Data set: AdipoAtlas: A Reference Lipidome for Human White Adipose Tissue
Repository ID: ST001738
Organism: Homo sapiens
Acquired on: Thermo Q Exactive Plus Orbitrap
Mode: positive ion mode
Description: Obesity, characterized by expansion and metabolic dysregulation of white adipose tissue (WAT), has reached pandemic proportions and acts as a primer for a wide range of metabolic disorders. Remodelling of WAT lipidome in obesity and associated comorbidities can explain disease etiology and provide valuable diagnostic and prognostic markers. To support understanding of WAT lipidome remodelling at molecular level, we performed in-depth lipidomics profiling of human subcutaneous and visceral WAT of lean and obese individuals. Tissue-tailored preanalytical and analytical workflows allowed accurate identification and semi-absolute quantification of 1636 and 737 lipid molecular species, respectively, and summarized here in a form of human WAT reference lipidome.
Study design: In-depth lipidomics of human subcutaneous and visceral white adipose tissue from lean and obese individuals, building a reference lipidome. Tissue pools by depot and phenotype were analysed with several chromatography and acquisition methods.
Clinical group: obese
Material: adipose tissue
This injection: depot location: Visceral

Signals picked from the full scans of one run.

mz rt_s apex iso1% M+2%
103.956 123 1.2e6 - -
249.185 125 7.5e5 - -
329.005 126 3.9e6 - -
331.002 126 1.2e6 - -
242.030 126 6.5e5 - -
251.000 126 6.1e5 - -
327.008 128 3.9e6 11 -
343.295 128 1.9e6 - -
119.086 128 1.7e6 - -
214.084 130 5.8e5 - -
339.154 130 7.4e5 - -
103.956 131 9.9e5 - -
365.277 132 9.3e5 20 -
119.086 133 3.0e6 14 -
135.080 133 6.5e5 - -
141.000 134 2.4e6 - -
121.966 134 5.7e5 - -
118.065 135 2.1e6 - -
214.095 135 6.6e5 - -
284.128 136 7.6e5 19 -
214.084 136 6.1e5 - -
119.086 137 5.1e6 - -
135.080 137 1.1e6 - -
172.170 137 1.0e6 - -
274.274 138 1.7e6 17 -
135.080 138 1.2e6 - -
167.013 138 1.1e6 - -
419.240 138 4.8e5 - -
120.089 139 6.0e5 - -
170.056 140 5.5e5 - -
100.076 142 5.3e6 - -
149.060 143 1.5e6 - -
135.080 144 1.6e6 - -
167.013 144 1.0e6 - -
120.089 144 7.1e5 - -
461.272 144 3.6e6 - -
277.133 144 6.3e5 20 -
453.167 145 2.2e6 29 7
437.193 145 3.8e6 26 -
281.138 146 2.3e6 17 -
462.276 146 5.7e5 - -
397.201 146 5.0e5 - -
107.086 146 4.8e5 12 -
135.080 146 1.7e6 13 -
256.227 149 1.2e6 16 -
214.084 149 5.6e5 - -
125.986 149 1.5e6 - -
100.076 150 5.4e6 - -
146.980 150 3.9e6 - -
332.149 150 8.6e5 - -
227.200 150 5.7e5 - -
315.123 151 1.2e6 22 -
337.104 151 6.0e5 - -
149.060 153 2.1e6 10 -
334.141 153 9.0e5 22 -
245.111 155 1.2e6 16 -
289.110 155 8.4e5 23 33
237.185 157 6.7e5 - -
135.117 159 7.0e5 11 -
214.084 160 5.1e5 - -
100.076 160 4.8e6 - -
209.190 161 1.3e6 - -
191.179 161 1.3e6 16 -
153.127 161 7.7e5 11 -
219.174 162 8.6e5 - -
100.076 163 5.7e6 - -
363.157 164 8.5e5 23 -
251.201 164 5.2e5 20 -
379.131 164 1.8e6 23 8
214.084 167 5.4e5 - -
214.095 167 5.9e5 - -
214.084 170 6.2e5 - -
100.076 170 4.9e6 - -
158.027 173 5.8e6 - -
311.126 175 5.9e5 16 -
214.095 175 5.5e5 - -
461.251 177 7.6e5 26 -
456.295 177 5.7e5 25 -
158.027 177 5.5e6 - -
325.201 182 7.6e5 - -
100.076 183 5.2e6 - -
141.000 185 2.7e6 - -
214.084 185 7.6e5 - -
277.180 186 1.6e6 21 -
146.980 191 3.7e6 - -
327.078 191 1.3e6 20 -
103.956 193 1.2e6 - -
214.084 193 8.1e5 - -
214.085 194 5.0e5 - -
310.235 195 9.0e5 - -
266.150 195 1.1e6 16 -
214.094 195 4.9e5 - -
100.076 196 5.3e6 - -
288.253 196 1.3e6 20 -
214.085 201 5.1e5 - -
149.023 201 9.8e5 - -
309.206 202 2.5e6 19 -
226.951 204 8.5e5 - -
244.227 205 2.1e6 - -
249.185 207 1.2e6 16 -
222.121 208 9.4e5 7 -
277.180 208 2.5e6 19 -
161.096 209 1.1e6 14 -
203.107 209 1.1e6 - -
299.162 209 6.3e5 - -
146.980 210 3.8e6 - -
322.238 210 1.7e6 20 -
235.169 211 4.7e6 15 -
304.300 213 3.4e6 22 3
233.211 213 1.4e6 - -
305.168 214 1.1e6 20 -
103.956 215 1.1e6 - -
214.084 215 7.7e5 - -
365.136 215 5.4e5 24 -
360.180 216 9.7e5 - -
163.075 217 3.4e6 11 -
343.154 217 2.1e6 23 2
119.086 220 7.2e5 11 -
284.222 222 7.4e5 18 -
214.084 222 7.4e5 - -
309.206 223 1.3e6 20 -
371.327 224 7.7e5 - -
212.113 225 7.3e5 - -
433.178 225 5.9e5 31 42
312.230 226 1.2e6 - -
155.047 226 2.9e6 6 -
201.204 227 6.5e5 - -
146.980 227 3.8e6 - -
516.259 227 6.0e5 36 -
200.201 229 5.5e6 - -
118.065 229 2.0e6 - -
214.084 232 6.2e5 - -
352.306 232 5.3e5 25 -
247.227 233 1.8e6 19 -
313.143 233 6.2e5 - -
308.279 233 9.7e5 - -
291.253 233 7.4e5 19 -
264.253 233 6.9e5 - -
396.332 233 5.3e5 - -
323.222 234 1.6e6 - -
286.238 234 6.2e5 18 -
214.084 234 5.4e5 - -
289.216 236 8.3e5 22 -
305.211 237 2.0e6 19 -
269.247 239 1.4e6 17 -
268.263 240 4.9e6 18 2
150.027 241 2.3e6 - -
100.076 242 5.5e6 - -
530.016 242 1.1e6 - -
763.993 242 8.9e5 - -
121.029 244 8.3e5 - -
574.377 244 5.1e5 - -
141.000 245 2.8e6 - -
573.708 245 9.5e5 - -
251.200 245 7.7e5 24 -
742.482 245 6.4e5 - -
588.382 245 6.1e5 107 -
279.232 245 1.6e6 - -
209.081 245 1.4e6 - -
214.084 245 7.3e5 - -
603.058 245 6.7e5 68 -
223.096 246 1.1e6 - -
559.701 246 5.6e5 - -
544.357 246 1.2e6 - -
100.076 247 5.6e6 - -
697.954 247 1.4e6 - -
763.492 247 1.2e6 45 -
515.341 247 7.4e5 74 -
785.505 247 7.0e5 - -
574.042 247 9.3e5 - -
300.992 247 5.9e5 - -
279.151 248 1.0e6 - -
259.190 248 8.6e5 - -
544.691 248 1.2e6 - -
559.032 249 1.4e6 96 -
281.163 249 9.5e5 - -
676.443 249 7.4e5 - -
114.092 249 1.1e6 - -
545.026 249 5.4e5 - -
279.148 249 5.2e5 - -
631.413 250 2.1e6 23 -
223.096 250 1.3e6 12 -
279.165 250 9.8e5 - -
587.889 250 7.7e5 - -
500.331 250 7.4e5 82 -
207.090 250 5.6e5 - -
209.081 250 3.8e6 - -
191.070 250 3.2e6 12 -
675.440 250 2.2e6 66 -
697.453 250 2.2e6 31 -
190.050 250 2.2e6 16 -
121.029 250 2.1e6 8 -
719.466 250 2.0e6 73 -
653.426 250 2.0e6 68 -
167.034 250 1.6e6 - -
741.980 250 1.2e6 21 -
265.143 250 8.6e5 - -
279.169 250 6.8e5 - -
205.081 250 5.8e5 - -
660.416 250 5.5e5 61 -
529.682 251 1.3e6 - -
274.188 251 6.2e5 - -
530.350 251 6.0e5 - -
579.293 251 2.4e6 33 8
515.006 251 1.0e6 - -
786.007 251 6.0e5 55 -
326.232 251 5.6e5 24 -
741.479 252 1.9e6 - -
631.915 252 1.5e6 - -
125.986 252 1.4e6 - -
587.387 252 1.2e6 - -
565.374 252 1.1e6 59 -
382.370 252 7.5e5 - -
330.264 252 7.4e5 27 -
342.167 252 7.3e5 20 -
210.084 252 5.5e5 - -
273.185 252 2.7e6 - -
121.029 252 1.9e6 - -
609.902 252 1.2e6 51 -
295.227 252 5.5e5 21 -
417.336 252 4.9e5 - -
214.084 253 7.1e5 - -
543.361 253 8.3e5 55 -
303.232 253 8.1e5 - -
654.430 253 6.9e5 - -
372.311 253 5.9e5 - -
609.400 254 1.7e6 - -
381.367 255 3.0e6 - -
125.986 255 1.4e6 - -
146.980 255 3.7e6 - -
114.092 255 1.0e6 - -
521.348 256 5.5e5 - -
399.251 260 2.3e6 20 -
361.222 260 5.2e5 - -
100.076 260 5.3e6 - -
146.980 260 4.0e6 - -
286.238 261 8.0e5 17 -
440.268 261 6.0e5 26 -
220.935 263 7.5e5 - -
532.385 264 4.9e5 35 -
316.248 265 8.7e5 23 -
338.230 265 9.4e5 18 -
264.253 268 1.3e6 19 -
308.279 268 8.9e5 21 -
291.253 268 7.0e5 20 -
247.227 268 4.1e6 15 -
146.980 272 3.9e6 - -
214.084 273 6.9e5 - -
398.326 275 5.9e5 27 -
352.246 276 1.0e6 22 -
494.324 276 8.2e5 - -
498.400 276 5.5e5 - -
330.264 276 1.9e6 - -
283.149 276 1.4e6 18 -
130.086 276 6.8e5 9 -
310.238 278 3.5e6 19 3
107.050 278 7.4e5 - -
214.095 278 7.2e5 - -
303.232 279 6.8e5 - -
454.374 279 6.6e5 - -
410.347 279 8.1e5 25 -
366.321 279 7.6e5 - -
295.173 281 7.7e5 23 -
556.369 283 5.9e5 67 -
534.356 284 1.1e6 51 -
329.211 284 1.7e6 - -
512.343 284 1.5e6 20 -
512.845 287 7.8e5 37 -
214.084 287 7.2e5 - -
490.330 287 2.0e6 51 -
269.190 287 6.0e5 - -
468.317 288 2.3e6 48 -
874.573 288 4.9e5 50 16
446.304 289 2.3e6 48 -
301.216 289 1.6e6 - -
424.290 289 1.3e6 43 -
786.520 289 1.1e6 41 13
341.211 289 6.1e5 30 -
172.115 290 5.2e5 - -
830.547 290 8.4e5 40 11
441.330 290 4.9e5 56 -
419.316 291 6.0e5 17 -
103.956 291 1.1e6 - -
383.070 291 5.0e5 16 46
470.834 292 5.3e5 - -
146.980 292 3.8e6 - -
492.345 292 6.7e5 56 -
402.277 292 5.4e5 41 -
742.494 293 1.1e6 43 11
470.332 294 1.1e6 18 -
698.468 294 1.0e6 41 10
654.442 294 8.0e5 36 -
448.319 295 1.4e6 49 -
610.416 295 5.3e5 - -
118.065 295 2.1e6 - -
323.275 296 5.8e6 - -
426.306 296 1.4e6 51 -
121.966 297 6.2e5 - -
214.085 297 5.1e5 - -
146.980 298 3.9e6 - -
214.084 298 7.9e5 - -
404.293 298 7.1e5 55 -
324.278 298 5.2e5 - -
790.552 299 7.0e5 45 13
746.525 300 1.0e6 38 11
702.499 300 1.2e6 - -
540.374 301 5.3e5 36 -
141.000 301 2.9e6 - -
496.348 302 5.3e5 26 -
332.331 302 2.1e6 28 4
214.095 302 8.1e5 - -
658.473 303 1.3e6 39 -
703.503 303 4.9e5 22 -
100.076 305 5.3e6 - -
146.980 305 4.0e6 - -
544.340 305 2.3e6 31 -
452.322 305 1.1e6 - -
408.295 305 9.5e5 25 -
512.416 305 6.7e5 28 -
614.447 306 1.6e6 33 -
424.342 306 8.9e5 25 -
502.293 306 6.3e5 30 -
556.442 306 5.5e5 35 -
570.421 307 1.7e6 31 6
468.389 307 6.7e5 - -
316.285 307 5.7e5 23 -
372.274 308 9.8e5 20 -
526.395 309 2.1e6 28 5
104.107 309 1.8e6 - -
425.214 309 1.7e6 - -
403.232 310 2.4e6 22 -
482.369 311 2.7e6 25 -
214.084 311 7.8e5 - -
520.340 312 4.5e6 28 -
438.342 315 3.6e6 24 3
394.316 315 4.4e6 23 2
219.174 315 5.1e5 - -
227.200 316 2.8e6 17 -
358.259 316 7.6e5 19 -
424.363 316 6.3e5 - -
350.290 316 4.4e6 19 -
377.290 316 1.0e6 21 -
100.076 317 5.7e6 - -
380.241 317 5.3e5 22 -
380.337 317 5.3e5 27 -
333.263 317 1.8e6 19 -
590.426 317 7.8e5 36 11
634.452 317 6.6e5 - -
355.245 317 5.5e5 - -
289.237 318 2.4e6 19 -
311.219 318 2.3e6 17 -
306.264 318 1.1e6 17 -
275.258 318 5.3e5 17 -
217.089 319 6.1e5 - -
214.084 320 7.2e5 - -
146.980 321 4.1e6 - -
272.258 321 1.1e6 20 -
546.400 321 8.3e5 37 7
324.253 321 2.1e6 21 -
228.232 321 5.6e5 - -
107.050 321 5.5e5 - -
502.374 322 9.7e5 - -
251.164 322 5.0e5 - -
458.347 324 9.4e5 - -
271.206 327 2.2e6 - -
261.242 327 2.0e6 17 -
370.295 327 1.1e6 - -
414.321 327 9.9e5 - -
278.269 327 8.5e5 17 -
394.256 327 6.3e5 - -
214.095 328 7.1e5 - -
326.269 328 7.0e5 28 -
372.274 329 1.7e6 24 -
172.097 329 9.5e5 10 -
357.347 330 5.3e5 - -
214.084 332 7.9e5 - -
539.025 333 5.0e5 102 -
214.085 335 6.5e5 - -
553.701 335 5.6e5 84 -
733.481 336 6.9e5 81 -
755.494 336 5.8e5 74 -
711.970 336 5.1e5 - -
100.076 336 5.7e6 - -
350.266 337 2.1e6 - -
310.274 337 1.9e6 20 -
284.331 340 7.1e5 - -
689.957 340 6.6e5 - -
356.389 341 5.9e5 - -
711.468 342 7.6e5 37 -
689.455 342 7.6e5 - -
667.442 342 7.4e5 - -
100.076 343 5.4e6 - -
667.944 343 5.5e5 47 -
326.378 344 1.9e6 23 -
228.232 345 9.1e5 15 -
645.429 346 6.9e5 - -
311.294 348 6.6e5 25 -
623.416 348 5.0e5 - -
298.347 351 2.7e6 23 2
100.076 352 5.7e6 - -
